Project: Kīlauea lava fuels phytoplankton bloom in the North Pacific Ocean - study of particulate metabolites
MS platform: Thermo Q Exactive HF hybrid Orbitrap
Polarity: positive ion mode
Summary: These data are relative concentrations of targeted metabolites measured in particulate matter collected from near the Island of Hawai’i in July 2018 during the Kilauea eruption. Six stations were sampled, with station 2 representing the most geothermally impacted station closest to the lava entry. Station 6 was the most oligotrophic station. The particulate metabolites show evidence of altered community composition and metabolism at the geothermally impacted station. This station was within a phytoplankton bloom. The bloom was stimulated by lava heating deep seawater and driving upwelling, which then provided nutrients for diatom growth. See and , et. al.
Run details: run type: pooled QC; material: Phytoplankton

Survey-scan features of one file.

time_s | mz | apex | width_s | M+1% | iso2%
567 | 200.0125 | 5.4e4 | 6 | - | -
567 | 490.8169 | 5.4e4 | 3 | - | -
567 | 327.0079 | 5.3e4 | 3 | - | -
567 | 90.0086 | 4.8e4 | 11 | - | -
567 | 186.9810 | 4.5e4 | 4 | - | -
567 | 112.5199 | 4.2e4 | 7 | - | -
567 | 168.9986 | 4.1e4 | 4 | - | -
568 | 139.9879 | 6.1e5 | 3 | - | -
568 | 188.5636 | 4.5e5 | 14 | - | -
568 | 109.5219 | 4.5e5 | 13 | - | -
568 | 95.0496 | 3.9e5 | 14 | - | -
568 | 180.0729 | 3.9e5 | 8 | 25 | -
568 | 132.5313 | 3.6e5 | 4 | - | -
568 | 158.9861 | 3.4e5 | 3 | - | -
568 | 278.0271 | 3.1e5 | 17 | - | -
568 | 141.9833 | 2.7e5 | 3 | - | -
568 | 181.0144 | 2.6e5 | 4 | - | -
568 | 339.0686 | 1.7e5 | 18 | - | -
568 | 293.9993 | 1.7e5 | 3 | - | -
568 | 108.0232 | 1.6e5 | 6 | - | -
568 | 183.0099 | 1.4e5 | 3 | - | -
568 | 244.9574 | 1.2e5 | 3 | - | -
568 | 217.9794 | 1.2e5 | 3 | - | -
568 | 274.0895 | 1.1e5 | 3 | - | -
568 | 189.0596 | 1.1e5 | 17 | - | -
568 | 211.9878 | 1.1e5 | 3 | - | -
568 | 207.0176 | 1.0e5 | 4 | - | -
568 | 185.9646 | 1.0e5 | 3 | - | -
568 | 111.5194 | 9.6e4 | 3 | - | -
568 | 183.9889 | 9.6e4 | 6 | - | -
568 | 254.9862 | 9.2e4 | 3 | - | -
568 | 172.1525 | 8.9e4 | 10 | - | -
568 | 246.9544 | 8.8e4 | 3 | - | -
568 | 97.5148 | 8.7e4 | 5 | - | -
568 | 187.1264 | 8.3e4 | 3 | - | -
568 | 226.9911 | 8.3e4 | 3 | - | -
568 | 159.0304 | 8.1e4 | 18 | - | -
568 | 192.0222 | 7.5e4 | 3 | - | -
568 | 195.0199 | 7.5e4 | 5 | - | -
568 | 226.0119 | 7.3e4 | 4 | - | -
568 | 198.1853 | 6.7e4 | 13 | - | -
568 | 190.0581 | 6.3e4 | 7 | - | -
568 | 181.9882 | 6.2e4 | 7 | - | -
568 | 160.0228 | 6.1e4 | 13 | - | -
568 | 181.0715 | 4.6e4 | 15 | - | -
568 | 92.5228 | 4.6e4 | 13 | - | -
568 | 112.9670 | 4.5e4 | 4 | - | -
568 | 149.9880 | 4.4e4 | 6 | - | -
568 | 171.9595 | 4.3e4 | 12 | - | -
568 | 98.0140 | 4.0e4 | 11 | - | -
568 | 131.9300 | 4.0e4 | 12 | - | -
568 | 320.0571 | 3.7e4 | 24 | - | -
568 | 142.9963 | 3.7e4 | 9 | - | -
568 | 382.0428 | 3.7e4 | 3 | - | -
568 | 160.9835 | 3.5e4 | 4 | - | -
568 | 265.1797 | 3.3e4 | 7 | - | -
568 | 178.0356 | 3.2e4 | 20 | - | -
568 | 155.0911 | 3.2e4 | 4 | - | -
568 | 370.0664 | 1.7e5 | 18 | - | -
568 | 199.1805 | 1.5e5 | 15 | - | -
568 | 217.0886 | 1.4e5 | 18 | - | -
568 | 216.0945 | 1.3e5 | 16 | - | -
568 | 228.2321 | 7.6e4 | 4 | - | -
568 | 160.0305 | 7.1e4 | 20 | - | -
568 | 380.0950 | 6.6e4 | 19 | - | -
568 | 199.0536 | 6.1e4 | 19 | - | -
568 | 209.5730 | 5.9e4 | 13 | - | -
568 | 142.0039 | 4.7e4 | 17 | - | -
568 | 171.0995 | 4.1e4 | 36 | - | -
568 | 213.2827 | 3.4e4 | 21 | - | -
568 | 313.2372 | 3.4e4 | 6 | - | -
568 | 214.9009 | 3.3e4 | 21 | - | -
569 | 167.5483 | 1.3e5 | 14 | - | -
569 | 168.0102 | 9.1e4 | 303 | - | -
569 | 185.1147 | 5.2e4 | 15 | - | -
569 | 282.8568 | 3.9e4 | 21 | - | -
569 | 129.9793 | 3.1e4 | 43 | - | -
569 | 129.5358 | 3.1e4 | 8 | - | -
570 | 95.0443 | 3.4e5 | 7 | - | -
570 | 244.2635 | 6.4e4 | 3 | - | -
570 | 140.1434 | 3.8e4 | 29 | - | -
570 | 96.0529 | 3.1e4 | 7 | - | -
570 | 102.0917 | 1.2e5 | 17 | - | -
570 | 288.2895 | 7.5e4 | 3 | - | -
570 | 228.1052 | 4.9e4 | 22 | - | -
570 | 220.0788 | 3.8e4 | 45 | - | -
570 | 134.0965 | 3.3e4 | 62 | - | -
570 | 392.2876 | 3.1e4 | 9 | - | -
571 | 100.1126 | 2.3e5 | 278 | - | -
571 | 321.2424 | 8.7e4 | 3 | - | -
571 | 239.1278 | 1.9e5 | 3 | - | -
571 | 123.5506 | 1.1e5 | 73 | - | -
571 | 151.0965 | 3.2e4 | 37 | - | -
572 | 111.0238 | 4.1e4 | 3 | - | -
573 | 311.9046 | 5.6e4 | 4 | - | -
573 | 95.0443 | 3.0e5 | 4 | - | -
573 | 125.0453 | 6.6e4 | 48 | - | -
573 | 211.1694 | 5.5e4 | 13 | - | -
573 | 317.2113 | 3.4e4 | 5 | - | -
574 | 92.0374 | 2.6e5 | 5 | - | -
574 | 115.0950 | 3.2e4 | 13 | - | -
574 | 333.2062 | 3.3e4 | 2 | - | -
575 | 268.8814 | 6.4e4 | 14 | - | -
576 | 135.0805 | 4.9e4 | 7 | - | -
576 | 189.0648 | 4.2e4 | 8 | - | -
576 | 207.1241 | 3.2e4 | 28 | - | -
576 | 223.0637 | 3.0e4 | 4 | - | -
576 | 460.2697 | 4.3e5 | 3 | 30 | -
576 | 119.0858 | 1.2e5 | 4 | - | -
576 | 297.2425 | 1.0e5 | 5 | - | -
576 | 437.1939 | 9.6e4 | 3 | - | -
576 | 281.1384 | 7.5e4 | 3 | - | -
576 | 310.8624 | 3.8e4 | 30 | - | -
576 | 107.0858 | 3.2e4 | 86 | - | -
577 | 199.1693 | 3.3e4 | 99 | - | -
577 | 190.9793 | 3.3e4 | 43 | - | -
577 | 117.9979 | 3.2e4 | 9 | - | -
577 | 95.0443 | 3.1e5 | 4 | - | -
577 | 101.9800 | 1.5e5 | 5 | - | -
577 | 213.9247 | 8.1e4 | 5 | - | -
577 | 144.8902 | 7.3e4 | 5 | - | -
577 | 138.9315 | 6.4e4 | 6 | - | -
577 | 166.8993 | 4.5e4 | 10 | - | -
577 | 145.0755 | 3.4e4 | 9 | - | -
577 | 146.8865 | 3.2e4 | 8 | - | -
578 | 103.0375 | 1.1e5 | 323 | - | -
578 | 110.0603 | 3.1e4 | 49 | - | -
578 | 90.0087 | 3.1e4 | 4 | - | -
578 | 258.2792 | 2.3e5 | 3 | 18 | -
578 | 102.0891 | 1.2e5 | 4 | - | -
578 | 288.2896 | 1.2e5 | 4 | - | -
578 | 251.1643 | 1.1e5 | 3 | - | -
578 | 101.7686 | 4.7e4 | 17 | - | -
579 | 214.2564 | 6.8e4 | 8 | - | -
579 | 110.0808 | 3.9e4 | 6 | - | -
579 | 167.1252 | 3.0e4 | 6 | - | -
579 | 114.0916 | 3.6e5 | 53 | - | -
579 | 213.0184 | 3.2e4 | 68 | - | -
579 | 352.2484 | 3.1e4 | 3 | - | -
579 | 151.1118 | 3.1e4 | 19 | - | -
580 | 110.5221 | 6.5e5 | 4 | - | -
580 | 278.9103 | 1.0e5 | 370 | - | -
580 | 143.0484 | 3.4e4 | 5 | - | -
580 | 169.0458 | 3.3e4 | 19 | - | -
580 | 95.0496 | 2.1e5 | 6 | - | -
581 | 293.2111 | 2.4e5 | 3 | 17 | -
581 | 184.0373 | 9.5e4 | 239 | - | -
581 | 233.1901 | 6.4e4 | 5 | - | -
581 | 257.1535 | 4.2e4 | 3 | - | -
581 | 244.2637 | 4.0e4 | 3 | - | -
582 | 275.1641 | 4.1e4 | 3 | - | -
582 | 102.0877 | 1.2e5 | 3 | - | -
582 | 122.6180 | 6.9e4 | 5 | - | -
582 | 110.0807 | 4.2e4 | 5 | - | -
582 | 273.1847 | 3.6e4 | 2 | - | -
583 | 282.2061 | 4.5e4 | 3 | - | -
583 | 141.0221 | 3.5e4 | 70 | - | -
583 | 95.0443 | 3.0e5 | 4 | - | -
583 | 130.0080 | 1.8e5 | 5 | - | -
583 | 325.2010 | 6.4e4 | 3 | - | -
583 | 90.0089 | 3.3e4 | 2 | - | -
584 | 110.5221 | 6.6e5 | 5 | - | -
584 | 212.0323 | 9.1e4 | 386 | - | -
584 | 317.2112 | 3.4e4 | 12 | - | -
584 | 118.0473 | 3.1e4 | 3 | - | -
585 | 92.0374 | 2.7e5 | 11 | - | -
585 | 214.2533 | 1.4e5 | 2 | - | -
585 | 102.0882 | 1.1e5 | 2 | - | -
585 | 167.1258 | 4.1e4 | 16 | - | -
585 | 400.7704 | 3.2e4 | 3 | - | -
585 | 130.0081 | 1.9e5 | 70 | - | -
585 | 149.0597 | 1.1e5 | 5 | - | -
585 | 111.0237 | 3.2e4 | 21 | - | -
586 | 275.1639 | 3.7e4 | 4 | - | -
586 | 161.9984 | 3.1e4 | 11 | - | -
586 | 165.0910 | 3.1e4 | 15 | - | -
586 | 110.5221 | 6.8e5 | 3 | - | -
586 | 95.0496 | 2.0e5 | 4 | - | -
586 | 111.0808 | 4.4e4 | 22 | - | -
587 | 151.1118 | 3.1e4 | 5 | - | -
587 | 92.0374 | 2.6e5 | 4 | - | -
587 | 168.9986 | 3.7e4 | 28 | - | -
587 | 115.0950 | 3.5e4 | 170 | - | -
588 | 100.0762 | 5.4e5 | 6 | - | -
588 | 293.2110 | 2.3e5 | 3 | 19 | -
588 | 304.2847 | 9.8e4 | 3 | - | -
588 | 90.0088 | 3.6e4 | 5 | - | -
588 | 711.0694 | 3.3e4 | 19 | - | -
588 | 95.0443 | 3.3e5 | 12 | - | -
588 | 112.0375 | 3.7e4 | 39 | - | -
589 | 319.9367 | 5.0e4 | 171 | - | -
589 | 313.2364 | 3.9e4 | 8 | - | -
589 | 249.1850 | 3.6e4 | 12 | - | -
589 | 290.2690 | 3.1e4 | 13 | - | -
590 | 295.1903 | 3.7e4 | 6 | - | -
590 | 276.9132 | 1.6e5 | 303 | - | -
590 | 112.0508 | 3.5e4 | 37 | - | -
590 | 119.0855 | 3.4e4 | 11 | - | -
591 | 95.0496 | 1.6e5 | 4 | - | -
591 | 267.1955 | 4.3e4 | 6 | - | -
